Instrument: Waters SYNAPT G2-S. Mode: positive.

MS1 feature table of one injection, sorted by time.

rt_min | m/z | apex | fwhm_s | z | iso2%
2.02 | 222.113 | 4.7e2 | 6 | - | -
2.04 | 252.087 | 2.7e3 | 4 | - | -
2.04 | 283.115 | 2.4e3 | 4 | - | -
2.04 | 196.097 | 2.2e3 | 4 | - | -
2.04 | 236.091 | 2.2e3 | 7 | - | -
2.04 | 278.142 | 1.0e3 | 8 | - | -
2.04 | 371.127 | 9.9e2 | 15 | - | -
2.04 | 188.108 | 7.0e2 | 6 | - | -
2.04 | 313.177 | 6.3e2 | 6 | - | -
2.05 | 319.127 | 6.3e3 | 4 | - | -
2.05 | 192.102 | 4.6e3 | 4 | - | -
2.05 | 237.124 | 3.9e3 | 4 | - | -
2.05 | 206.082 | 2.4e3 | 6 | - | -
2.05 | 137.096 | 2.1e3 | 5 | - | -
2.05 | 390.117 | 1.5e3 | 4 | - | -
2.05 | 177.103 | 1.5e3 | 11 | - | -
2.05 | 262.108 | 1.2e3 | 8 | - | -
2.05 | 268.119 | 6.7e2 | 11 | - | -
2.05 | 281.100 | 6.7e2 | 19 | - | -
2.07 | 210.111 | 5.0e3 | 3 | - | -
2.07 | 251.089 | 4.6e3 | 3 | - | -
2.07 | 118.066 | 4.2e3 | 5 | - | -
2.07 | 144.045 | 3.6e3 | 4 | - | -
2.07 | 242.139 | 3.3e3 | 4 | - | -
2.07 | 252.122 | 2.6e3 | 6 | - | -
2.07 | 594.370 | 2.6e3 | 4 | - | -
2.07 | 264.122 | 2.2e3 | 4 | - | -
2.07 | 173.097 | 2.0e3 | 9 | - | -
2.07 | 241.105 | 1.9e3 | 5 | - | -
2.07 | 139.112 | 7.5e2 | 16 | - | -
2.09 | 280.165 | 7.0e3 | 6 | - | -
2.09 | 163.039 | 3.7e3 | 3 | - | -
2.09 | 263.089 | 3.0e3 | 5 | - | -
2.09 | 174.055 | 2.1e3 | 3 | - | -
2.09 | 193.086 | 2.0e3 | 5 | - | -
2.09 | 311.161 | 1.3e3 | 8 | - | -
2.09 | 177.091 | 1.2e3 | 19 | - | -
2.09 | 229.086 | 9.8e2 | 5 | - | -
2.09 | 260.093 | 9.5e2 | 5 | - | -
2.09 | 246.115 | 8.7e2 | 4 | - | -
2.09 | 452.156 | 7.3e2 | 11 | - | -
2.09 | 205.086 | 6.5e2 | 9 | - | -
2.09 | 411.200 | 5.6e2 | 4 | - | -
2.11 | 253.155 | 7.4e3 | 4 | - | -
2.11 | 194.081 | 6.9e3 | 4 | - | -
2.11 | 249.111 | 6.5e3 | 4 | - | -
2.11 | 149.096 | 6.0e3 | 4 | - | -
2.11 | 191.107 | 5.9e3 | 5 | - | -
2.11 | 329.154 | 4.2e3 | 4 | - | -
2.11 | 227.128 | 3.7e3 | 4 | - | -
2.11 | 123.044 | 3.5e3 | 5 | - | -
2.11 | 131.086 | 3.1e3 | 5 | - | -
2.11 | 135.044 | 3.0e3 | 3 | - | -
2.11 | 167.107 | 2.8e3 | 5 | - | -
2.11 | 120.081 | 2.7e3 | 5 | - | -
2.11 | 216.122 | 2.2e3 | 5 | - | -
2.11 | 288.126 | 1.4e3 | 6 | - | -
2.11 | 239.090 | 1.4e3 | 13 | - | -
2.11 | 266.102 | 1.3e3 | 8 | - | -
2.11 | 147.117 | 1.3e3 | 35 | - | -
2.11 | 261.123 | 1.2e3 | 7 | - | -
2.11 | 375.155 | 8.5e2 | 7 | - | -
2.11 | 399.166 | 7.5e2 | 10 | - | -
2.11 | 217.122 | 7.1e2 | 13 | - | -
2.11 | 129.070 | 5.1e2 | 12 | - | -
2.11 | 115.054 | 3.9e2 | 7 | - | -
2.12 | 150.092 | 5.9e3 | 4 | - | -
2.12 | 265.155 | 5.4e3 | 4 | - | -
2.12 | 154.123 | 4.8e3 | 6 | - | -
2.12 | 197.117 | 3.8e3 | 4 | - | -
2.12 | 163.112 | 3.5e3 | 4 | - | -
2.12 | 162.092 | 3.1e3 | 5 | - | -
2.12 | 219.102 | 2.8e3 | 3 | - | -
2.12 | 267.121 | 2.3e3 | 19 | - | -
2.12 | 343.136 | 2.1e3 | 12 | - | -
2.12 | 145.102 | 2.0e3 | 7 | - | -
2.12 | 122.060 | 1.8e3 | 9 | - | -
2.12 | 107.086 | 1.7e3 | 26 | - | -
2.12 | 121.102 | 1.7e3 | 15 | - | -
2.12 | 145.050 | 1.5e3 | 7 | - | -
2.12 | 237.112 | 1.2e3 | 9 | - | -
2.12 | 127.040 | 9.4e2 | 5 | - | -
2.12 | 325.175 | 7.9e2 | 10 | - | -
2.12 | 195.066 | 7.2e2 | 8 | - | -
2.12 | 361.143 | 6.9e2 | 5 | - | -
2.12 | 359.167 | 5.6e2 | 13 | - | -
2.12 | 221.117 | 5.5e2 | 28 | - | -
2.14 | 223.144 | 4.0e3 | 6 | - | -
2.14 | 209.154 | 2.8e3 | 9 | - | -
2.14 | 365.157 | 2.7e3 | 3 | - | -
2.14 | 191.143 | 1.5e3 | 11 | - | -
2.14 | 189.091 | 1.3e3 | 7 | - | -
2.14 | 273.130 | 8.9e2 | 5 | - | -
2.14 | 426.182 | 6.3e2 | 7 | - | -
2.14 | 203.002 | 6.0e2 | 5 | - | -
2.14 | 249.148 | 6.0e2 | 10 | - | -
2.16 | 170.097 | 7.2e3 | 4 | 1 | -
2.16 | 332.207 | 6.0e3 | 5 | - | -
2.16 | 225.160 | 5.1e3 | 5 | - | -
2.16 | 211.144 | 5.0e3 | 4 | - | -
